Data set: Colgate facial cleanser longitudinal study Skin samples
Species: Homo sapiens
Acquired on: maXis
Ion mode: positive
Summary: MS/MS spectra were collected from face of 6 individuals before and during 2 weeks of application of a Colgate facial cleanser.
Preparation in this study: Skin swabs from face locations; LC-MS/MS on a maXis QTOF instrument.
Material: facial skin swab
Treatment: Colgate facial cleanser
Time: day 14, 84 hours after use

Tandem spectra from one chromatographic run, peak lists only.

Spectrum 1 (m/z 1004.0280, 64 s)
m/z (Th)|RA [%]
188.9085|11
225.1141|12
249.9630|16
308.0058|14
339.0294|19
498.7868|7
614.0986|10
673.1923|10
733.9187|8
747.6003|12
943.9717|100
944.0059|89
944.9835|14
945.0134|16
946.0073|12
950.5908|12
955.9499|7
985.0153|9

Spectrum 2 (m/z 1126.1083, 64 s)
m/z (Th)|RA [%]
188.0695|32
189.0706|10
190.0756|6
205.0975|100
206.1027|9
207.1089|6
300.8270|4
523.4268|3
538.7692|4
617.1739|3
676.9478|4
677.9479|5
789.9888|7
829.3966|4
921.9996|18
922.8277|3
923.0054|9
927.5538|4

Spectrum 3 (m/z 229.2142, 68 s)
m/z (Th)|RA [%]
89.0618|15
103.0758|14
116.0010|18
116.0723|36
118.0894|35
153.1219|26
167.1638|8
183.1130|39
183.1412|17
184.1119|15
229.2126|100

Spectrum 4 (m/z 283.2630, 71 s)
m/z (Th)|RA [%]
93.0665|54
95.0849|100
96.0888|21
99.1164|60
111.1180|80
123.1181|25
133.1032|33
189.0478|26
241.1376|35
243.2353|98
245.2193|25
247.2379|24
255.9773|22
261.0155|24
261.2523|25
263.2177|24
264.2468|34
265.2332|35

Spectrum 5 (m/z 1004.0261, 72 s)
m/z (Th)|RA [%]
293.1822|14
308.9103|7
331.2102|8
489.8355|9
495.1078|10
510.9249|10
525.1205|9
535.3740|9
575.3772|10
601.9032|11
623.1672|5
715.4149|8
876.9978|11
943.8962|8
943.9839|100
944.9611|21
945.0071|31
945.9813|8

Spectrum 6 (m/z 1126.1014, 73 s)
m/z (Th)|RA [%]
188.0697|88
189.0833|8
191.0692|3
205.0397|3
205.0983|100
206.1015|3
207.1017|4
209.0717|3
269.1577|3
387.0336|4
565.9775|3
578.8571|3
630.4883|3
677.9655|4
922.0150|38
923.0219|8
924.0880|3
943.9841|6

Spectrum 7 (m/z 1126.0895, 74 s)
m/z (Th)|RA [%]
188.0712|52
189.0662|6
190.0784|5
203.0501|4
205.0979|100
206.1007|12
207.1036|3
219.0517|3
257.9356|2
454.9482|3
472.7729|4
565.9794|2
620.8392|3
643.2519|3
678.9850|8
922.0153|38
923.0228|5
924.0258|4

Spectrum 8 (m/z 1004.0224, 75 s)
m/z (Th)|RA [%]
82.9462|20
84.0785|11
85.0816|9
275.9722|12
396.1900|15
453.9396|14
455.1755|11
519.3736|9
524.7518|10
547.0906|14
570.0160|10
604.8541|9
725.0923|10
770.0193|13
803.0197|9
874.1134|12
943.9747|100
944.9969|20

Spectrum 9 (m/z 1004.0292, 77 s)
m/z (Th)|RA [%]
86.0942|19
188.0485|12
388.1506|15
435.9153|11
489.8308|20
493.2896|11
582.9351|14
746.9164|18
774.2026|6
807.8795|15
872.0233|11
944.0094|100
944.1276|20
944.7222|10
944.8497|8
944.9282|32
945.0116|20
946.0225|5

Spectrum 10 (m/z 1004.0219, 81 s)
m/z (Th)|RA [%]
241.1414|11
329.1953|7
337.1115|5
351.2414|7
381.2817|11
397.8862|8
474.9150|7
512.9120|5
521.2553|7
533.0150|8
565.9250|6
597.3199|4
600.1349|5
669.2303|8
769.3560|6
943.9802|100
944.9847|32
945.9838|5

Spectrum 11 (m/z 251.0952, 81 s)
m/z (Th)|RA [%]
115.9587|6
215.1484|20
217.1548|14
233.1583|22
233.9864|32
234.1254|18
251.0936|100

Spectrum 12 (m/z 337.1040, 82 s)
m/z (Th)|RA [%]
182.0412|9
187.1377|4
188.0692|7
193.0685|9
211.0605|6
230.1233|13
251.1418|7
275.2285|8
279.2241|8
295.1327|15
315.0309|11
329.1968|9
331.2183|5
337.0998|100

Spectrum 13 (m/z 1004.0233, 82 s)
m/z (Th)|RA [%]
84.0821|10
157.0781|16
241.0915|9
369.1003|8
402.9670|10
413.9063|10
450.1338|9
503.9361|9
548.4211|10
553.3975|8
595.0508|7
790.0033|9
833.0591|7
940.5803|7
943.9943|100
944.9839|17
945.9845|13
946.9825|11

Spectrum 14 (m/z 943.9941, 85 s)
m/z (Th)|RA [%]
295.1897|5
481.4797|3
545.9443|4
554.0112|4
607.0106|5
621.3212|4
638.8644|4
709.2521|5
713.0765|5
718.0040|3
789.3709|2
902.0242|5
931.1793|4
943.9994|100

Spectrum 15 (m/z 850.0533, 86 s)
m/z (Th)|RA [%]
226.9970|7
237.9419|5
248.9144|18
321.2192|6
368.9643|6
411.9319|5
464.5457|6
524.9677|7
543.9575|7
563.9642|7
603.1531|7
655.9616|6
675.9808|8
694.0303|7
695.9951|5
807.9982|100
808.9954|24
850.0522|38

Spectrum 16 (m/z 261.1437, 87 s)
m/z (Th)|RA [%]
84.0469|51
115.0473|63
132.0961|80
162.0866|44
170.1131|23
193.1237|49
197.1315|33
207.1404|100
227.1699|41
243.1383|39
244.1201|59
246.0986|61

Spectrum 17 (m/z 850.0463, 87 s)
m/z (Th)|RA [%]
212.9124|4
236.9612|4
299.9236|6
304.1936|5
338.9208|4
357.9431|4
375.8730|4
427.0918|4
429.9657|4
543.9634|11
547.2259|4
553.2388|4
568.9922|4
675.9962|17
676.9832|5
808.0001|100
809.0018|20
850.0480|42

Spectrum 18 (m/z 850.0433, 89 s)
m/z (Th)|RA [%]
227.9277|5
247.9335|4
269.0177|5
299.9217|4
328.9601|7
393.1078|5
461.0016|4
543.9586|10
568.2509|4
621.2449|4
635.9822|4
655.9659|5
675.9639|12
676.9770|6
807.9993|100
809.0112|12
809.0797|5
850.0544|45

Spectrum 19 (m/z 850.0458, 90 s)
m/z (Th)|RA [%]
227.9295|9
244.9375|9
245.9461|12
296.1916|8
311.1974|8
317.9427|10
319.9355|8
320.9388|8
359.9455|18
368.9901|9
451.9565|8
523.9614|8
591.2360|8
655.9828|12
676.0041|11
808.0085|100
809.0145|10
810.0243|12

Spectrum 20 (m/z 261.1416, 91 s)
m/z (Th)|RA [%]
86.0933|9
132.1015|26
167.0823|5
169.0834|7
198.1073|11
226.1579|8
232.9794|7
243.1289|11
243.2275|5
243.9152|4
244.1165|21
257.9875|5
261.1399|100

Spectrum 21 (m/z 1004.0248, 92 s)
m/z (Th)|RA [%]
84.0796|10
255.1086|11
285.1659|25
308.0754|17
326.0388|15
381.1126|9
408.0895|9
533.3915|9
547.3860|9
549.2908|14
745.1103|9
771.1324|7
943.8589|10
943.9950|100
944.0793|8
944.9592|17
944.9996|35
963.4642|15

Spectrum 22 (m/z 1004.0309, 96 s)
m/z (Th)|RA [%]
84.0740|22
297.1833|25
368.0233|20
524.1627|19
545.7123|13
584.0199|14
702.9501|10
719.9813|13
722.0191|15
757.0961|21
943.9150|47
943.9669|100
944.0159|92
944.9790|23
945.0471|19
946.0297|10
969.1009|12
1000.3226|8

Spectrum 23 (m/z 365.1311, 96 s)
m/z (Th)|RA [%]
82.9477|10
130.0733|26
183.1005|15
279.1497|14
283.1610|19
293.1437|19
303.0735|28
363.2075|23
365.1317|100

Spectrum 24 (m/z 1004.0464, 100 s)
m/z (Th)|RA [%]
295.1977|23
303.2115|9
329.8785|15
368.9199|14
433.1319|7
463.2826|9
474.8446|9
481.2403|7
491.3188|11
493.3517|12
541.1357|11
574.0051|13
597.1821|6
751.0951|11
901.9935|9
943.9749|100
945.0011|29
945.9354|13

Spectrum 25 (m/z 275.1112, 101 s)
m/z (Th)|RA [%]
109.0246|15
199.1510|13
257.1397|10
260.9241|4
275.1118|100

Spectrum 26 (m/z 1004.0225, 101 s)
m/z (Th)|RA [%]
84.0798|15
235.0440|18
237.0448|9
267.1179|7
311.2115|7
312.1486|7
323.2270|8
383.0992|13
431.1334|7
519.3898|8
606.9371|7
666.8885|12
692.0240|8
794.9157|7
808.0196|7
943.8915|8
943.9894|100
944.9765|22

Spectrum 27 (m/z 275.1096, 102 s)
m/z (Th)|RA [%]
118.0881|60
157.0817|78
188.0629|100
199.0553|89
239.1382|100
257.1435|69

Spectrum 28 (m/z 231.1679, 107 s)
m/z (Th)|RA [%]
85.0930|10
141.9508|5
195.1011|11
213.1448|6
214.1023|4
215.1375|8
231.1649|100

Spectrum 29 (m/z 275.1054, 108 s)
m/z (Th)|RA [%]
107.0682|30
123.1169|54
156.0625|29
214.2050|38
215.1327|37
217.0119|30
217.1009|100
218.1138|60
234.9661|30
238.1425|23
239.0900|9
239.2039|67
257.1295|39
257.2459|45
264.0236|51
273.1423|36

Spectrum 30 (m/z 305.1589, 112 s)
m/z (Th)|RA [%]
97.0035|100
213.0907|34
223.0380|40
253.9736|21
269.1142|29
282.9952|36
286.1939|21

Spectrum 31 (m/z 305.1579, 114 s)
m/z (Th)|RA [%]
97.0052|55
137.0629|36
148.9995|52
163.1404|55
177.0711|48
183.1582|59
185.0832|36
201.1399|75
227.2078|12
241.1263|100
263.2029|44
266.8644|60
303.1273|30

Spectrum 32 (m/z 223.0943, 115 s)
m/z (Th)|RA [%]
176.0569|18
207.0983|27
216.9691|14
223.0913|100

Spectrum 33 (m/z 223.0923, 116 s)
m/z (Th)|RA [%]
166.0826|3
177.0880|13
205.0916|8
205.1143|9
206.1407|11
223.0911|100

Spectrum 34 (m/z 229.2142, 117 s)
m/z (Th)|RA [%]
91.0543|61
138.0899|74
141.0896|36
144.0938|42
157.0553|61
160.1091|68
167.1414|72
169.0776|50
169.1142|51
177.1632|58
181.0400|74
187.9768|75
192.1852|62
196.1097|29
199.0696|42
209.1844|44
211.1240|100

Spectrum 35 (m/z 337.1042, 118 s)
m/z (Th)|RA [%]
128.1222|96
165.0966|57
183.0691|75
193.0692|52
200.0131|36
223.1209|100
264.1503|52
271.2563|58
303.1689|41
317.1880|49
319.0707|35
321.1006|53
329.2234|62
335.0954|44
335.1764|59

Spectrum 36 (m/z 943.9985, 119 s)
m/z (Th)|RA [%]
185.0778|7
219.0196|8
263.0692|8
317.9450|4
331.0923|6
424.1328|6
601.8983|7
615.2178|5
617.9609|3
678.9741|6
687.1196|5
738.1052|5
902.9942|6
905.0997|4
908.2662|6
922.0091|4
927.3466|4
944.0035|100

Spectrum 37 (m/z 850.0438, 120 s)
m/z (Th)|RA [%]
175.9852|7
227.9273|10
238.9636|7
248.9261|7
299.9238|9
321.9357|8
359.9535|9
447.1660|8
472.9703|10
503.9741|7
523.9637|14
655.9956|12
675.9886|23
676.9879|10
696.0049|12
808.0115|100
809.0220|11
810.0198|10

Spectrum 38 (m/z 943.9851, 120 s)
m/z (Th)|RA [%]
185.0820|55
313.0698|64
352.0046|79
383.1296|72
403.0617|91
478.1702|81
525.7980|76
546.7081|70
565.9975|99
572.1243|52
580.1589|100
629.0764|64
640.0822|96
653.2880|57
715.1918|48
731.0576|52
809.0491|61
922.0405|48

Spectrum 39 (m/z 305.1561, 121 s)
m/z (Th)|RA [%]
111.0514|10
115.0738|10
137.0576|3
167.1085|8
196.9598|6
208.0510|6
223.1305|8
257.2081|4
265.1797|6
303.0212|2
305.1521|100

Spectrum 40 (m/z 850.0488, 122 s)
m/z (Th)|RA [%]
175.9939|4
245.9313|5
283.0587|5
299.9256|4
310.9102|4
317.9347|5
339.9507|5
341.0149|4
493.0066|5
503.9560|4
543.9067|4
544.9178|5
617.3669|4
675.9836|12
807.9253|13
808.0070|100
809.0145|12
850.0533|34

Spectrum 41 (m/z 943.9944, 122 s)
m/z (Th)|RA [%]
199.0866|5
229.9142|8
283.1469|8
299.1910|5
307.0293|5
318.0596|8
372.0264|13
383.0859|8
397.0442|8
451.0012|5
454.9500|8
467.1588|6
679.0059|5
702.0907|6
732.1168|5
823.1859|5
883.1493|7
943.9908|100

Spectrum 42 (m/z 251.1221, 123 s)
m/z (Th)|RA [%]
162.0959|69
194.1882|67
200.1271|100
223.0838|87
227.9490|45

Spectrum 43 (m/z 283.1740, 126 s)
m/z (Th)|RA [%]
103.0359|58
133.0803|100
171.1283|64
174.9822|41
177.1215|81
179.1768|43
181.1589|45
183.0420|36
205.0895|51
209.1857|48
213.1792|50
225.1152|61
225.2156|57
241.2197|38
243.2077|66
243.2370|47
247.2444|46
266.2628|40

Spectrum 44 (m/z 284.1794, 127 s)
m/z (Th)|RA [%]
89.0580|52
109.1035|15
111.0440|13
133.0853|100
153.0899|11
163.1425|11
177.1092|39
181.1594|27
183.0930|12
223.0914|13
243.2298|29
244.2284|11
247.2360|14
251.2248|14
264.2335|12
265.2534|15
267.1151|15
284.1777|30

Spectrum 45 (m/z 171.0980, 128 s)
m/z (Th)|RA [%]
135.0818|7
171.0989|100

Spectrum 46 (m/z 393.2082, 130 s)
m/z (Th)|RA [%]
111.1139|88
149.0223|90
167.0280|100
178.0520|55
213.1064|40
215.1228|96
221.0648|40
233.0786|78
259.1486|84
261.1576|96
303.1782|63
335.3088|40
345.2016|85
347.1834|64
359.1376|82
367.0895|45
370.2070|70
391.1975|67

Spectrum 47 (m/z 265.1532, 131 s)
m/z (Th)|RA [%]
106.9637|13
120.0767|13
125.0539|7
175.0409|18
201.1436|14
205.0797|11
211.2037|5
245.1067|12
249.1113|16
263.1450|15
263.2045|17
263.2347|11
265.1511|100

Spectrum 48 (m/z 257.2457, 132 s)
m/z (Th)|RA [%]
96.0894|19
103.0750|17
124.1199|20
131.1047|20
157.1220|15
171.1023|20
181.1504|5
197.1856|21
220.2063|12
233.2048|20
238.2180|5
253.0311|6
257.2493|100

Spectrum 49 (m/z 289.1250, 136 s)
m/z (Th)|RA [%]
145.0988|21
177.0441|17
184.0634|9
185.0732|31
186.1110|23
195.1062|23
197.1981|25
211.0878|18
227.1276|21
241.1112|15
245.0910|24
257.2527|18
265.1305|22
271.1343|26
272.1669|24
289.1269|100

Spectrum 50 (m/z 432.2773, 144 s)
m/z (Th)|RA [%]
100.0595|12
133.0821|33
142.9616|14
148.0417|13
155.1011|13
175.0946|12
181.0470|18
199.1087|11
207.1025|14
216.1168|12
255.0591|16
326.1504|11
327.1160|12
342.2264|11
353.2091|11
415.2473|100
416.2495|13
430.2051|12

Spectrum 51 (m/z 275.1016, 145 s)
m/z (Th)|RA [%]
119.0833|10
121.0354|9
156.0803|16
159.0887|33
178.0823|8
181.0869|8
182.0844|8
184.0769|31
185.1121|8
188.0653|9
202.0848|100
219.0632|9
231.1239|9
233.0808|7
240.0730|16
241.0650|8
273.0337|8
275.0992|72

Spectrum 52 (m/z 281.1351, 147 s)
m/z (Th)|RA [%]
93.0715|11
109.0626|14
115.0773|21
120.0839|12
121.0644|18
178.9503|12
195.1011|11
227.1565|16
241.0440|11
246.0715|14
247.2461|11
257.0851|14
263.2015|12
265.1454|33
277.0659|24
279.1654|13
279.2243|16
281.1350|100

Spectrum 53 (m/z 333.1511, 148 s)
m/z (Th)|RA [%]
95.0462|20
123.0445|17
149.0607|30
164.1085|10
168.0706|17
177.0088|10
201.1166|9
208.1205|6
215.1250|15
255.1191|13
278.1533|7
279.1674|12
311.0482|21
312.1818|20
315.1131|12
315.1443|11
331.2057|11
333.1536|100

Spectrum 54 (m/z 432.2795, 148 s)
m/z (Th)|RA [%]
89.0578|8
111.0750|8
133.0863|39
172.0977|7
178.1628|6
179.0004|6
221.1306|11
225.1187|11
271.0558|6
272.9502|6
273.0278|9
301.0007|6
360.0195|6
371.0566|10
414.0905|8
415.2538|100
416.2435|12
432.2739|54

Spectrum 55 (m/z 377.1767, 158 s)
m/z (Th)|RA [%]
86.0990|12
151.0644|10
181.0464|8
183.1044|17
184.0694|15
220.1683|11
232.1372|9
237.0865|11
239.0781|8
282.1645|12
283.0155|6
292.0381|8
293.1180|17
315.2198|10
343.1435|10
357.1889|9
361.1585|11
377.1800|100

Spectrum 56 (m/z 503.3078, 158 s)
m/z (Th)|RA [%]
89.0584|28
109.0645|29
133.0862|100
134.0848|33
177.1125|85
179.1242|28
221.1350|42
240.1338|28
251.1248|41
265.1648|49
267.1625|34
268.1618|28
274.1349|31
309.1982|29
311.1862|33
316.2180|32
327.2104|38
459.2804|49

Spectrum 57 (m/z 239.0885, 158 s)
m/z (Th)|RA [%]
109.1022|7
150.1394|9
156.9878|4
165.0894|9
192.1213|4
198.1093|5
203.1046|5
209.1900|3
220.0953|6
239.0851|100

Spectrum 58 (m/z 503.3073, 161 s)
m/z (Th)|RA [%]
86.0985|20
89.0631|32
133.0862|100
134.0885|17
163.0680|16
167.1048|21
177.1092|39
181.0562|24
188.0829|17
199.1469|18
221.1384|51
283.1798|35
298.1277|16
304.0837|15
327.2094|15
459.2742|21
487.2339|26
500.1885|20

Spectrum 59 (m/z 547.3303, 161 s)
m/z (Th)|RA [%]
113.9617|14
133.0854|16
134.0881|25
177.1095|27
221.9556|13
222.1450|11
258.0899|12
265.1477|16
267.1591|11
271.0819|11
273.0729|12
292.1685|13
349.1689|15
386.2311|13
393.1131|18
430.1830|13
454.0233|11
547.3367|100

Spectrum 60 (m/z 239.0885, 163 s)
m/z (Th)|RA [%]
81.0645|15
133.0867|7
163.0733|7
164.0818|8
174.0672|9
179.1412|8
219.0971|7
223.1344|9
239.0879|100

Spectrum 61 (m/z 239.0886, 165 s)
m/z (Th)|RA [%]
120.0798|6
141.0829|3
152.1143|3
166.0837|9
176.1511|2
178.0906|4
179.0636|4
192.0987|13
193.1040|1
195.0874|4
197.0726|2
198.9010|4
203.1052|2
220.1017|5
220.2038|2
221.2198|3
237.2183|4
239.0858|100

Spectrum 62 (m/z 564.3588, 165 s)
m/z (Th)|RA [%]
133.0814|27
181.0675|15
227.0397|18
235.0915|20
271.0767|19
283.1771|23
297.1621|18
305.1052|25
311.1399|20
311.1901|16
323.1429|36
327.1589|19
337.0981|16
504.3158|19
539.9972|15
547.3340|100
548.3481|22
561.2885|17

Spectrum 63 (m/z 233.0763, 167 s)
m/z (Th)|RA [%]
95.0490|26
137.0602|16
153.0787|5
173.0902|26
183.0702|47
191.0872|14
214.1108|19
215.1283|9
217.1118|19
233.0752|100

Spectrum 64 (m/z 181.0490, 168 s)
m/z (Th)|RA [%]
95.9731|3
101.0573|12
135.1139|8
140.9639|11
141.9574|9
152.9968|11
171.0647|26
181.0455|100

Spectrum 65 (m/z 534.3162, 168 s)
m/z (Th)|RA [%]
103.0405|46
147.0643|23
163.0573|20
235.1152|26
237.1281|18
241.0383|19
249.1135|32
255.1697|18
283.1497|19
283.1743|33
297.1381|23
327.1194|18
391.1725|18
397.2427|22
473.2679|18
517.2974|47
518.2925|34
534.3092|100

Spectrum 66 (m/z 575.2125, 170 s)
m/z (Th)|RA [%]
167.0698|4
223.0901|5
231.0904|4
235.0666|5
249.1167|4
250.1108|6
253.1032|4
257.0864|5
271.1153|5
287.0666|4
288.0671|4
307.1562|5
337.1048|4
397.0707|5
559.3693|8
572.3282|4
573.1712|4
575.2147|100

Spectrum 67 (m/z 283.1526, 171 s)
m/z (Th)|RA [%]
123.0398|22
123.0806|11
124.0470|12
157.1172|13
167.1066|11
179.1173|18
181.0457|15
183.1031|19
219.1354|11
225.1080|14
229.1919|11
237.0220|12
243.2322|29
248.2485|13
265.0612|12
265.2517|23
281.1331|13
283.1487|100

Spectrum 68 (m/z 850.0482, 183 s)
m/z (Th)|RA [%]
123.0797|8
173.9916|8
181.0475|15
205.0928|8
258.0483|8
267.1579|10
299.9285|11
543.9685|8
563.9731|11
604.2159|9
640.1383|7
655.9911|9
675.9772|30
695.9777|8
807.9988|100
808.9763|9
809.0324|13
850.0463|54

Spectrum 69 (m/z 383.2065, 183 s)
m/z (Th)|RA [%]
133.0858|23
134.1057|19
167.1067|22
177.0117|25
178.1150|18
183.0643|20
195.1080|18
207.0966|17
209.0736|16
219.1321|16
237.0296|25
274.1511|17
287.0556|16
329.0850|15
335.2052|21
347.1769|15
381.2146|39
383.2072|100

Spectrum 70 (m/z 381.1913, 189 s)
m/z (Th)|RA [%]
89.0588|21
144.0775|22
177.1192|18
180.0466|23
211.1394|19
219.1544|25
224.0883|15
225.0952|17
263.1261|18
280.1297|19
311.1833|20
329.2008|22
334.2028|16
337.1760|25
356.1383|19
362.7179|21
379.2133|30
381.1881|100

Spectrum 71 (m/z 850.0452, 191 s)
m/z (Th)|RA [%]
153.0926|11
227.9235|12
232.9191|7
246.9147|9
389.9519|9
483.2812|8
543.9507|8
627.9905|9
655.9843|12
675.9601|12
675.9999|15
676.9802|12
808.0021|100
808.9910|28
809.0372|14
847.4811|11
848.4568|8
850.0413|72

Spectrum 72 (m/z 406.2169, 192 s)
m/z (Th)|RA [%]
88.0367|41
89.0568|40
147.0838|33
151.0955|33
156.0967|34
168.0707|32
177.1118|100
191.1056|33
209.1157|34
221.1395|57
223.0898|38
242.1079|43
283.1656|36
325.1680|45
352.2034|32
359.0140|37
388.2311|35
406.2171|86

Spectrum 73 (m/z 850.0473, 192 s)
m/z (Th)|RA [%]
175.9883|7
203.1083|6
249.1644|7
328.9720|12
434.0406|6
451.9535|7
454.2957|6
480.0029|6
543.9609|10
551.2908|6
563.9762|8
656.9720|7
675.9847|13
807.9987|100
809.0139|26
847.4573|6
848.4405|9
850.0463|36

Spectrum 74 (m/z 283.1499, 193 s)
m/z (Th)|RA [%]
83.0858|17
125.0961|14
157.0991|17
164.1115|16
165.0858|20
177.1128|14
181.0502|20
181.1217|13
197.0840|13
205.1919|21
243.2305|37
247.2277|16
249.1534|15
253.0819|24
265.1597|18
265.2514|12
281.2029|13
283.1512|100
